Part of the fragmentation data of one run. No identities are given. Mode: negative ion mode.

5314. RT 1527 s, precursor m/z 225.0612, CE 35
179.082[1000] 181.171[15] 207.107[90]

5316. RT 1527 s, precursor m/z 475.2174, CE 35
142.830[260] 308.163[28] 313.226[82] 316.858[12] 325.278[28] 331.186[678]
347.015[12] 355.057[38] 369.849[16] 372.241[172] 372.968[1000] 376.139[13]
381.720[55] 396.376[18] 398.997[22] 412.329[269] 413.062[522] 428.839[15]
430.198[38] 431.079[83] 453.139[62] 457.450[37] 460.868[25] 466.007[112]

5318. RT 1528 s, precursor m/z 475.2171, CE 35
142.954[250] 168.177[11] 289.807[14] 298.208[12] 311.122[18] 313.044[25]
327.286[27] 331.187[729] 339.249[15] 343.370[15] 355.031[12] 372.270[148]
372.925[897] 387.347[16] 395.261[14] 411.445[30] 412.902[1000] 429.810[21]
430.874[83] 451.857[20] 453.012[62] 461.242[11] 466.039[353] 466.706[20]

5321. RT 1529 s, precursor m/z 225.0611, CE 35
179.045[1000] 181.156[20] 207.172[62]

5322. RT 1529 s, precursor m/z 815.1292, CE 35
475.124[20] 493.048[67] 601.099[139] 644.939[1000] 663.048[235]

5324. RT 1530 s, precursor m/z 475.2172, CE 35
143.042[226] 146.167[12] 161.166[19] 169.165[14] 247.274[16] 301.105[11]
305.303[11] 313.266[21] 331.039[746] 347.149[10] 355.163[16] 372.287[100]
372.914[1000] 387.092[24] 393.045[13] 412.340[217] 413.021[680] 415.324[29]
426.251[13] 428.836[17] 431.055[104] 444.384[24] 451.389[31] 453.104[127]
457.342[19] 461.479[14] 465.861[311]

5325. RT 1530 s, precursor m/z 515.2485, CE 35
161.157[12] 203.148[10] 245.192[33] 285.122[40] 287.221[10] 289.176[304]
303.172[21] 305.051[13] 309.132[27] 353.221[993] 371.288[376] 412.956[1000]
452.184[21] 453.050[270] 455.033[12] 461.181[18] 470.932[467] 479.235[67]
496.580[49] 497.264[225]

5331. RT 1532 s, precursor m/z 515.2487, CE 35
205.246[10] 245.226[34] 247.069[15] 285.236[50] 289.185[371] 303.022[28]
309.293[14] 331.057[11] 353.120[890] 359.244[12] 371.181[270] 412.989[1000]
453.008[194] 455.363[10] 470.991[398] 479.212[93] 497.115[281] 498.132[11]

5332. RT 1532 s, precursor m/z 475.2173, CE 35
161.172[42] 295.978[14] 296.844[13] 309.276[12] 313.092[29] 331.132[649]
353.158[18] 372.752[1000] 395.310[15] 399.186[19] 413.188[354] 429.334[15]
430.684[89] 436.990[25] 453.032[168] 453.754[33] 457.094[32] 461.092[16]
466.026[577]

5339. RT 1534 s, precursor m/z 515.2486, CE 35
176.903[11] 203.199[17] 245.148[98] 246.950[27] 285.177[57] 289.078[777]
303.122[38] 309.179[32] 331.171[33] 353.189[941] 362.379[10] 363.370[23]
371.199[291] 413.038[1000] 435.270[53] 452.969[274] 469.138[27] 471.016[527]
473.388[12] 479.260[174] 497.100[503] 506.455[17]

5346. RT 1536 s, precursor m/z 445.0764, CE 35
271.145[33] 297.126[45] 299.249[16] 309.113[1000] 324.970[126] 326.962[112]
353.158[20] 355.097[101] 383.015[16] 401.095[48] 426.932[87]

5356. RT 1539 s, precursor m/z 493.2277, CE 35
315.050[42] 446.998[1000]

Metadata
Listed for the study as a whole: Jatropha curcas, blank sample
MS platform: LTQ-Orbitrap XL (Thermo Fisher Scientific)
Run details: tissue: fruit; isolate: KDRI2022_SE15_JC0001; organism: Jatropha curcas; dev stage: stage 1 (female flower-buds)
Study: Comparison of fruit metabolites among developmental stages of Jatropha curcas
